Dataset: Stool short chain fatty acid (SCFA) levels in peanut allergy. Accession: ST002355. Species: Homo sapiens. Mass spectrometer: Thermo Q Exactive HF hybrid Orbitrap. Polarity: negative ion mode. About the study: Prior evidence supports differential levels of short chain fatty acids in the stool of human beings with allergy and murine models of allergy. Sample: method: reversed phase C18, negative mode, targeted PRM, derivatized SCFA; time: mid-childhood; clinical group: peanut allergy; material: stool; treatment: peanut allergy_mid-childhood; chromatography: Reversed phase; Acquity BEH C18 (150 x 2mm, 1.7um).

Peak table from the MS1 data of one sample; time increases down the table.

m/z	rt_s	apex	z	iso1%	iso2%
243.9560	509	6.0e3	-	-	-
160.8412	509	5.3e3	-	-	-
462.1314	509	5.2e3	-	-	-
411.1463	509	2.0e4	-	-	-
157.0497	509	1.0e4	-	-	-
345.1710	509	5.4e3	-	-	-
458.2051	510	6.5e3	-	-	-
450.1675	510	1.6e4	-	-	-
345.1548	510	8.3e3	-	-	-
242.8749	510	8.0e3	-	-	-
324.9428	510	7.6e3	-	-	-
212.9105	510	5.4e3	-	-	-
219.8452	510	5.3e3	-	-	-
300.0992	510	1.8e4	-	-	-
165.8936	510	9.5e3	-	-	-
171.8312	510	6.3e3	-	-	-
271.1553	510	6.1e3	-	-	-
201.9319	510	5.7e3	-	-	-
210.9832	510	5.4e3	-	-	-
181.9313	510	5.2e3	-	-	-
346.1047	510	1.0e4	-	-	-
243.1601	510	6.6e3	-	-	-
299.1325	510	5.6e3	-	-	-
257.8192	511	1.1e4	-	-	-
363.0952	511	7.9e3	-	-	-
267.8870	511	5.3e3	-	-	-
163.8966	511	2.3e4	-	-	-
345.8644	511	5.3e3	-	-	-
468.8971	511	5.2e3	-	-	-
362.8760	511	1.0e4	-	-	-
225.9154	511	6.9e3	-	-	-
187.0606	511	6.3e3	-	-	-
193.9262	511	5.4e3	-	-	-
356.1622	511	5.0e3	-	-	-
153.9324	512	5.6e3	-	-	-
174.9978	512	7.7e3	-	-	-
392.8700	512	5.7e3	-	-	-
366.8751	512	5.6e3	-	-	-
265.8511	512	1.4e4	-	-	-
263.8895	512	6.7e3	-	-	-
190.0140	512	6.5e3	-	-	-
168.9195	512	5.1e3	-	-	-
171.8309	513	5.3e3	-	-	-
357.1055	513	7.1e3	-	-	-
317.9514	513	1.3e4	-	-	-
343.8939	513	5.1e3	-	-	-
180.9289	514	7.7e3	-	-	-
331.1554	514	8.0e3	-	-	-
227.0381	515	7.7e3	-	-	-
322.8931	515	6.0e3	-	-	-
162.8383	515	5.3e3	-	-	-
470.1433	516	7.9e3	-	-	-
390.8748	516	7.3e3	-	-	-
299.0960	516	7.5e3	-	-	-
219.8451	516	6.2e3	-	-	-
244.8880	516	5.5e3	-	-	-
167.8359	516	2.1e4	-	-	-
255.1239	516	1.2e4	-	-	-
171.8310	516	6.9e3	-	-	-
252.8835	516	6.0e3	-	-	-
295.8819	516	5.6e3	-	-	-
297.1168	517	1.4e4	-	-	-
369.9059	517	7.5e3	-	-	-
222.9108	517	6.7e3	-	-	-
314.9242	517	5.3e3	-	-	-
323.9006	517	7.0e3	-	-	-
430.9287	517	5.2e3	-	-	-
241.8920	517	2.3e4	-	-	-
209.8334	517	1.3e4	-	-	-
166.9259	517	7.0e3	-	-	-
166.0138	517	6.5e3	-	-	-
218.9341	517	6.3e3	-	-	-
389.8919	517	5.4e3	-	-	-
433.1283	517	5.0e3	-	-	-
399.9201	518	1.1e4	-	-	-
265.9107	518	1.6e4	-	-	-
290.8736	518	7.6e3	-	-	-
171.8309	518	6.5e3	-	-	-
224.8827	518	6.1e3	-	-	-
377.8673	518	5.3e3	-	-	-
306.9377	518	5.2e3	-	-	-
152.9245	519	1.6e4	-	-	-
353.1431	519	1.2e4	-	-	-
235.9905	519	9.9e3	-	-	-
384.8848	519	5.1e3	-	-	-
174.0013	519	7.6e3	-	-	-
294.9854	519	7.5e3	-	-	-
371.1174	519	7.0e3	-	-	-
222.0518	519	1.8e4	-	-	-
345.9020	519	5.9e3	-	-	-
181.9312	519	5.5e3	-	-	-
209.9186	519	8.4e3	-	-	-
321.9427	519	5.3e3	-	-	-
468.8971	520	6.0e3	-	-	-
184.8952	520	5.1e3	-	-	-
411.8940	520	6.2e3	-	-	-
162.9117	520	5.0e3	-	-	-
212.1005	520	2.6e4	-	-	-
347.0727	520	1.1e4	-	-	-
447.2217	520	1.0e4	-	-	-
307.8906	520	1.0e4	-	-	-
369.8612	520	5.5e3	-	-	-
385.8802	521	6.7e3	-	-	-
341.0556	521	6.2e3	-	-	-
185.0425	521	5.7e3	-	-	-
269.0564	521	5.4e3	-	-	-
208.9606	521	5.4e3	-	-	-
367.9068	521	5.1e3	-	-	-
310.1604	521	1.5e4	-	-	-
167.1069	521	1.2e4	-	-	-
255.8221	521	1.1e4	-	-	-
423.0831	521	8.7e3	-	-	-
360.1570	521	7.3e3	-	-	-
373.0906	521	6.6e3	-	-	-
283.9470	521	5.0e3	-	-	-
174.9140	521	1.4e4	-	-	-
235.8612	521	9.8e3	-	-	-
450.1020	521	7.9e3	-	-	-
269.1396	521	5.9e3	-	-	-
318.8751	522	8.0e3	-	-	-
180.9294	522	7.4e3	-	-	-
181.9370	522	7.1e3	-	-	-
390.9018	522	5.0e3	-	-	-
171.8313	522	6.9e3	-	-	-
169.8328	522	1.9e4	-	-	-
342.1464	523	9.2e3	-	-	-
204.9663	523	5.4e3	-	-	-
283.1011	523	5.3e3	-	-	-
409.1307	523	5.3e3	-	-	-
241.1322	523	8.1e3	-	-	-
171.8312	523	7.1e3	-	-	-
339.1273	524	8.0e3	-	-	-
330.1465	524	6.6e3	-	-	-
343.8939	524	5.7e3	-	-	-
162.8382	524	5.0e3	-	-	-
314.9242	524	5.5e3	-	-	-
224.9127	524	5.2e3	-	-	-
198.0928	525	1.2e4	-	-	-
401.8854	525	5.8e3	-	-	-
316.8875	525	5.6e3	-	-	-
166.0138	526	5.5e3	-	-	-
459.1639	526	8.1e3	-	-	-
171.8310	526	6.1e3	-	-	-
373.1506	526	1.0e4	-	-	-
358.1779	527	1.6e4	-	-	-
386.1190	527	8.4e3	-	-	-
159.9810	527	7.8e3	-	-	-
273.9236	527	5.1e3	-	-	-
356.1623	527	5.0e3	-	-	-
425.1621	527	8.6e3	-	-	-
193.9317	527	6.7e3	-	-	-
361.2025	527	6.4e3	-	-	-
432.8656	527	5.2e3	-	-	-
280.0940	527	8.0e3	-	-	-
259.9095	527	5.0e3	-	-	-
255.0333	528	5.4e3	-	-	-
419.1076	528	5.3e3	-	-	-
356.1117	528	9.1e3	-	-	-
328.8947	528	6.3e3	-	-	-
235.8616	528	9.5e3	-	-	-
174.9142	529	1.4e4	-	-	-
180.9294	529	7.1e3	-	-	-
162.9117	529	6.4e3	-	-	-
236.0676	529	5.3e3	-	-	-
387.8760	529	5.3e3	-	-	-
247.0742	529	7.4e3	-	-	-
339.1637	529	8.8e3	-	-	-
359.1709	529	5.2e3	-	-	-
298.8875	530	8.9e3	-	-	-
305.1873	530	2.1e4	-	-	-
373.1749	530	1.1e4	-	-	-
181.0863	530	5.5e3	-	-	-
269.1397	530	5.1e3	-	-	-
363.7740	530	1.4e4	-	-	-
361.7764	530	1.1e4	-	-	-
235.9905	530	9.8e3	-	-	-
213.1129	530	7.5e3	-	-	-
233.9664	530	6.5e3	-	-	-
266.8788	530	6.4e3	-	-	-
358.8612	530	5.7e3	-	-	-
365.7714	530	9.1e3	-	-	-
171.8312	530	7.4e3	-	-	-
296.8904	531	1.3e4	-	-	-
444.8915	531	5.8e3	-	-	-
267.8731	531	2.1e4	-	-	-
174.9965	531	1.3e4	-	-	-
160.8919	531	5.8e3	-	-	-
402.8991	531	5.3e3	-	-	-
174.9152	532	1.1e4	-	-	-
349.1094	532	7.1e3	-	-	-
169.0499	532	5.7e3	-	-	-
273.1346	532	5.3e3	-	-	-
351.9011	532	5.2e3	-	-	-
425.1258	532	7.7e3	-	-	-
235.8616	532	7.6e3	-	-	-
345.1710	532	7.0e3	-	-	-
180.9293	532	7.0e3	-	-	-
271.1554	532	6.8e3	-	-	-
416.2295	532	5.4e3	-	-	-
477.1905	532	5.4e3	-	-	-
